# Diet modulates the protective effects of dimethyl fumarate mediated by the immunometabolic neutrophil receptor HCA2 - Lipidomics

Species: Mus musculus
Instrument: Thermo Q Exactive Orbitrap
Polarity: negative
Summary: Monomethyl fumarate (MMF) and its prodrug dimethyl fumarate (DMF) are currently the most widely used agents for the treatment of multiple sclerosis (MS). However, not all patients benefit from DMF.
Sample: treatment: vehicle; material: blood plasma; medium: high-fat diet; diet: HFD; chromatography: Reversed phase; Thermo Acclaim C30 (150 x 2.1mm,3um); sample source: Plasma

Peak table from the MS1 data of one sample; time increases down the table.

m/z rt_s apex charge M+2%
890.5924 516 2.8e5 - -
920.6058 516 1.9e5 - -
771.5191 520 4.7e5 - -
886.5537 520 4.7e5 - -
1080.5388 520 2.3e5 - -
659.5134 523 7.0e5 - -
1632.1167 527 7.9e5 1 -
1555.1488 527 7.5e5 1 -
1744.0924 527 7.1e5 1 -
1530.1315 527 5.1e5 - -
2406.6769 527 2.8e5 - -
1655.1085 527 2.1e5 - -
843.5464 530 5.4e5 - -
2339.6599 530 5.4e5 1 -
1599.0972 530 4.1e5 - -
2434.6757 530 3.4e5 1 -
765.5208 530 2.7e5 - -
2404.6851 530 2.7e5 - -
956.5167 530 2.3e5 - -
746.5131 534 8.1e5 - -
2365.6757 538 7.4e5 1 -
847.5350 538 5.7e5 - -
2409.6545 541 4.0e5 - -
689.5613 544 7.6e5 - -
279.2325 544 7.0e5 - -
1604.1442 544 6.8e5 1 -
671.4662 544 3.7e5 - -
819.5477 547 6.9e5 - -
794.5313 547 5.5e5 1 -
1551.1021 547 4.8e5 1 -
859.5333 547 4.7e5 - -
2332.6836 547 4.5e5 1 67
1507.1427 547 4.2e5 - -
810.5263 547 3.1e5 - -
559.4734 550 8.1e5 - -
845.5693 550 3.6e5 - -
1600.1457 550 2.9e5 - -
1577.1155 550 2.8e5 - -
260.4151 550 2.4e5 - -
2411.6723 554 7.9e5 1 -
828.5116 554 7.3e5 - -
834.5648 554 6.7e5 1 -
438.0979 554 4.9e5 - -
769.5023 554 3.6e5 - -
600.5213 558 7.2e5 1 -
818.5437 558 4.7e5 - -
2480.6732 558 3.4e5 - -
1602.1283 558 1.9e5 1 -
1722.1121 562 8.2e5 1 55
1550.1052 562 6.5e5 - -
1748.1256 562 6.0e5 - -
361.1632 562 5.3e5 - -
2463.7030 562 4.7e5 1 95
825.6143 562 4.2e5 - -
2505.6751 562 3.8e5 1 87
2306.6567 562 3.7e5 - -
1696.0957 562 3.5e5 1 -
877.5791 562 3.4e5 - -
2531.6767 562 2.3e5 1 -
701.5598 565 4.4e5 - -
1477.8600 565 2.6e5 - -
905.6120 565 1.7e5 - -
1649.1631 568 7.7e5 1 -
1623.1489 568 7.5e5 1 74
933.5806 568 7.1e5 1 -
1572.0993 568 1.8e5 - -
2468.7178 571 6.6e5 1 46
841.6304 571 5.6e5 - -
857.6022 571 5.4e5 - -
2389.7472 571 5.0e5 1 -
1648.1512 571 3.4e5 - -
2419.7106 571 3.1e5 - -
2475.6957 571 1.8e5 - -
1598.1363 571 1.7e5 1 -
2487.6996 571 1.6e5 1 -
2421.7225 574 7.2e5 1 -
896.6024 574 6.8e5 - -
2514.7027 574 6.4e5 - -
1728.1411 574 6.3e5 1 84
842.5471 574 4.8e5 - -
2450.6829 574 4.7e5 1 93
2568.6734 574 4.6e5 1 84
911.5609 574 4.1e5 - -
2481.7226 574 3.9e5 - -
2443.7088 574 3.3e5 1 -
884.8376 574 3.2e5 - -
730.5405 574 2.9e5 - -
2533.6923 574 2.9e5 - -
967.5523 574 2.8e5 - -
2540.6821 574 2.7e5 - -
2554.6765 574 2.1e5 - -
1711.0986 574 1.9e5 1 -
2461.6976 574 1.8e5 - -
2518.6713 574 1.7e5 1 -
2455.7033 574 1.7e5 - -
2476.6929 578 8.2e5 1 -
2555.6702 578 7.7e5 1 97
2601.6497 578 7.1e5 1 -
1705.1447 578 4.9e5 - -
985.4727 578 4.6e5 - -
2659.6348 578 3.6e5 - -
886.2415 578 3.3e5 - -
2577.6525 578 3.1e5 1 -
1667.1094 578 3.1e5 - -
1862.0711 578 3.0e5 1 -
2552.6643 578 2.9e5 - -
2512.7088 578 2.8e5 - -
1737.1131 582 7.1e5 1 49
1631.1982 582 4.2e5 1 -
808.5125 582 3.9e5 - -
2628.6607 582 3.3e5 1 -
2607.6864 582 3.2e5 - -
1829.1021 582 2.5e5 1 77
2538.6784 582 2.0e5 - -
2614.6620 582 1.9e5 1 -
2543.6800 582 1.6e5 1 -
2670.6301 582 1.6e5 - -
2562.6745 582 1.5e5 - -
2593.6726 582 1.4e5 1 -
899.5657 586 5.3e5 1 -
1787.1303 586 4.4e5 1 76
814.5000 586 3.1e5 - -
1731.1541 586 2.7e5 - -
1089.5141 586 2.6e5 1 -
1856.1193 586 2.4e5 - -
869.5680 586 1.9e5 - -
1806.1004 586 1.8e5 1 -
1798.1308 586 1.8e5 - -
2567.6757 586 1.6e5 - -
922.6208 586 1.4e5 - -
2612.6674 586 1.2e5 - -
1748.1065 588 5.3e5 1 79
988.5517 588 5.0e5 1 -
824.5462 588 4.3e5 1 -
1683.1388 588 3.6e5 - -
1676.1784 588 2.0e5 - -
1718.1556 588 2.0e5 - -
1740.1182 588 1.5e5 - -
1600.1447 588 1.4e5 - -
2600.6859 588 1.1e5 - -
1725.1132 592 6.6e5 1 -
1657.1291 592 4.8e5 1 -
1724.1085 592 3.6e5 - -
1646.1300 592 3.5e5 - -
1793.1010 592 1.8e5 - -
1619.1095 592 1.8e5 - -
1635.2068 592 1.5e5 - -
1714.1044 592 1.4e5 - -
894.5468 592 1.3e5 - -
987.6049 595 6.5e5 1 -
976.5516 595 5.8e5 1 17
1065.5127 595 4.4e5 - -
1055.5923 595 2.6e5 - -
946.5365 595 1.2e5 - -
900.5000 599 5.3e5 - -
708.5472 599 4.1e5 - -
1056.5413 599 1.5e5 - -
1006.5259 599 1.2e5 - -
405.1896 599 1.1e5 - -
935.5849 599 1.1e5 - -
938.5345 602 1.8e5 1 -
948.5556 605 7.0e5 1 -
726.5461 605 5.6e5 1 -
1016.5420 605 3.5e5 - -
930.6234 605 2.8e5 1 -
1088.5269 605 1.8e5 - -
1571.1446 605 1.3e5 - -
952.5513 608 7.6e5 1 -
1584.1626 608 5.5e5 1 -
1020.5386 608 3.6e5 - -
1596.1569 608 3.4e5 1 75
1600.1645 608 3.0e5 1 -
858.5274 608 2.9e5 1 -
1580.1640 608 2.8e5 1 69
797.5363 608 2.7e5 - -
1656.1430 608 2.5e5 - -
1675.1710 608 2.4e5 - -
1720.1434 608 2.3e5 1 -
826.5979 608 2.2e5 - -
860.6026 608 1.8e5 - -
1724.1358 608 1.6e5 - -
1743.1631 608 1.6e5 1 -
783.5734 608 1.2e5 - -
2489.7249 608 1.2e5 - -
966.5637 608 1.1e5 - -
1622.1736 611 7.2e5 1 56
1626.1729 611 6.7e5 1 48
974.5720 611 6.1e5 1 -
762.5667 611 5.8e5 1 -
1058.5543 611 4.5e5 - -
1532.1046 611 4.2e5 1 50
964.5520 611 4.1e5 - -
1694.1616 611 4.0e5 1 68
1612.1709 611 3.7e5 - -
1516.1118 611 3.0e5 1 65
1763.1476 611 2.9e5 - -
1758.1522 611 2.8e5 1 63
910.5750 611 2.5e5 - -
1032.5385 611 2.1e5 - -
1734.1716 611 1.9e5 - -
898.6170 611 1.8e5 - -
1827.1384 611 1.7e5 1 -
702.5456 611 1.4e5 - -
1830.1317 611 1.4e5 - -
1700.1869 611 9.7e4 - -
1100.5259 611 9.4e4 - -
752.5248 615 7.6e5 1 -
293.1757 615 4.8e5 - -
1718.1713 615 3.1e5 - -
833.5564 615 1.9e5 - -
794.5356 615 1.2e5 - -
1868.1373 615 1.0e5 - -
1688.1840 619 8.3e5 1 68
1756.1716 619 5.2e5 - -
1650.1765 619 5.2e5 1 -
1662.1666 619 4.4e5 1 101
361.1633 619 4.0e5 1 -
816.5190 619 3.9e5 1 -
1646.1641 619 3.8e5 1 -
1784.1759 619 2.3e5 - -
1730.1595 619 2.2e5 1 -
1787.1482 619 1.8e5 - -
1842.1268 619 9.0e4 1 -
1677.1805 622 5.5e5 1 -
868.5644 622 5.3e5 1 -
1745.1616 622 3.8e5 1 -
2445.7366 622 3.4e5 1 108
2513.7217 622 2.9e5 - -
955.5542 622 2.8e5 - -
907.6261 622 2.2e5 - -
2516.7305 622 1.8e5 - -
1818.1197 622 1.7e5 - -
2479.7141 622 1.5e5 - -
543.4422 622 1.2e5 - -
2423.7260 622 1.1e5 - -
2450.7290 622 8.9e4 - -
1748.1266 626 5.0e5 1 69
801.6153 626 3.8e5 - -
1577.1509 626 3.1e5 - -
1522.1389 626 2.5e5 - -
2414.7037 626 2.4e5 - -
2345.7082 626 2.0e5 1 -
1572.1555 626 1.8e5 1 -
2411.7162 626 1.6e5 - -
719.4893 626 1.4e5 - -
1706.1567 630 8.2e5 1 -
1535.1754 630 8.1e5 1 -
892.5346 630 5.8e5 - -
1588.1491 630 5.7e5 1 -
1548.1570 630 4.1e5 1 -
2467.7316 630 3.2e5 - -
1774.1440 630 2.8e5 1 -
1559.1063 630 2.4e5 - -
1009.5459 630 2.1e5 - -
1562.1326 630 2.1e5 1 -
1584.1192 633 8.2e5 - -
2397.7361 633 4.7e5 1 -
1586.1280 633 4.7e5 - -
728.5263 633 3.6e5 - -
1603.1660 633 2.8e5 1 -
1574.1705 633 2.7e5 - -
1599.1731 633 2.2e5 - -
2463.7131 633 1.8e5 - -
820.5957 637 5.0e5 - -
950.5070 637 4.9e5 - -
1578.1616 637 4.7e5 1 -
795.5491 637 4.0e5 - -
796.5456 637 3.9e5 - -
1554.1217 637 3.6e5 - -
1647.1516 637 3.4e5 - -
803.9691 637 2.9e5 - -
746.5085 637 2.6e5 - -
2406.7143 637 1.2e5 1 -
2419.7256 641 5.5e5 - -
2417.7252 641 5.0e5 - -
2441.7236 641 3.1e5 - -
2399.7411 644 7.9e5 1 99
772.5791 644 5.1e5 - -
1628.1804 644 2.4e5 - -
853.9346 648 7.9e5 2 -
1648.1885 648 6.7e5 1 85
1572.0322 648 5.3e5 2 -
2289.4561 648 5.1e5 - -
1810.1145 648 4.4e5 1 -
984.5541 648 2.7e5 - -
1167.7349 648 1.8e5 - -
1795.1400 648 1.7e5 - -
2880.0552 651 8.2e5 - -
275.0921 651 7.5e5 - -
871.5770 651 7.1e5 - -
1664.4174 651 6.9e5 - -
936.5979 651 6.7e5 - -
274.8692 651 6.6e5 3 -
2499.7757 651 6.3e5 1 71
1610.1378 651 5.2e5 1 -
1601.1296 651 5.0e5 - -
896.6033 651 4.5e5 - -
2488.7801 651 4.0e5 - -
303.2326 651 3.6e5 - -
416.0472 651 3.6e5 - -
416.2980 651 3.5e5 - -
2420.7284 651 3.1e5 1 49
274.9719 651 2.7e5 - -
275.0832 651 2.4e5 - -
821.5931 651 2.2e5 - -
723.4985 651 1.6e5 - -
700.5279 654 6.2e5 - -
1654.1574 654 4.6e5 1 84
855.2782 654 4.1e5 - -
1674.2034 654 3.8e5 1 -
2914.0501 654 3.0e5 1 -
1681.1778 654 2.8e5 - -
1746.1877 654 2.7e5 - -
1153.5860 654 1.9e5 - -
282.5341 654 1.3e5 - -
1000.5194 657 7.1e5 1 -
1014.5336 657 3.0e5 - -
1663.2313 660 3.6e5 - -
2532.7220 660 1.8e5 - -
793.6198 663 4.0e5 - -
2430.7844 666 7.4e5 - -
1699.1882 666 3.5e5 - -
1615.9604 668 8.4e5 - -
1606.1550 668 8.1e5 1 65
1616.4073 668 7.6e5 - -
1660.2074 668 7.5e5 1 43
829.9712 668 6.3e5 1 -
831.2418 668 6.0e5 1 -
872.6056 668 5.1e5 1 -
404.0473 668 4.3e5 2 -
404.2982 668 4.2e5 - -
279.2326 668 4.1e5 - -
266.9719 668 4.1e5 - -
2795.5511 668 3.9e5 - -
699.4957 668 3.6e5 - -
2415.7797 668 3.1e5 1 -
267.0836 668 3.1e5 - -
266.8605 668 2.8e5 - -
2391.7431 668 2.7e5 1 -
1675.1501 668 2.2e5 - -
267.3143 668 2.1e5 - -
281.7794 668 1.9e5 - -
847.5824 670 6.1e5 1 -
584.5250 670 4.7e5 - -
830.3465 670 4.5e5 - -
283.2641 670 2.7e5 - -
1762.1150 673 6.0e5 1 60
581.5268 673 5.2e5 - -
990.5397 673 3.3e5 - -
1529.1376 673 2.9e5 - -
2549.6999 673 2.6e5 - -
960.5492 673 2.3e5 - -
274.6458 673 1.4e5 - -
274.5339 673 1.3e5 - -
862.5965 676 7.5e5 - -
912.5913 676 5.5e5 1 -
792.5575 676 4.9e5 - -
736.5267 676 3.0e5 - -
758.5371 676 2.0e5 - -
2407.7077 679 7.6e5 1 -
2537.7344 679 5.6e5 1 -
879.5946 679 2.7e5 - -
1674.1428 679 1.7e5 - -
2362.7304 679 1.7e5 - -
2561.7410 679 1.6e5 1 -
1045.5137 679 1.5e5 - -
2474.6844 682 4.7e5 1 -
766.6130 682 2.8e5 - -
438.0982 682 2.8e5 - -
1649.1595 682 2.5e5 - -
1576.1287 682 2.5e5 1 -
2605.7253 682 2.5e5 1 -
828.5771 682 2.0e5 1 -
1701.1601 682 1.7e5 1 -
2543.6774 682 1.6e5 - -
1766.1758 682 8.0e4 - -
1820.1453 684 7.1e5 1 61
902.5166 684 6.6e5 1 -
1688.0974 684 5.2e5 1 65
1757.0913 684 2.4e5 1 -
2674.7080 684 1.9e5 1 -
1658.1580 684 1.4e5 1 -
1676.1476 684 1.4e5 - -
915.5720 684 1.3e5 - -
942.6070 684 1.0e5 - -
1029.5409 684 7.9e4 - -
2629.7254 684 7.7e4 1 -
876.5378 688 5.4e5 - -
892.6071 688 5.3e5 1 -
1888.1308 688 4.0e5 1 61
1594.1431 688 3.1e5 1 -
1776.1596 688 2.7e5 1 78
970.5051 688 2.6e5 - -
888.5487 688 2.4e5 - -
1956.1224 688 2.2e5 1 64
1044.5143 688 1.9e5 - -
1844.1491 688 1.9e5 1 -
980.5861 688 1.8e5 1 -
582.5472 688 1.6e5 - -
890.5532 688 1.3e5 - -
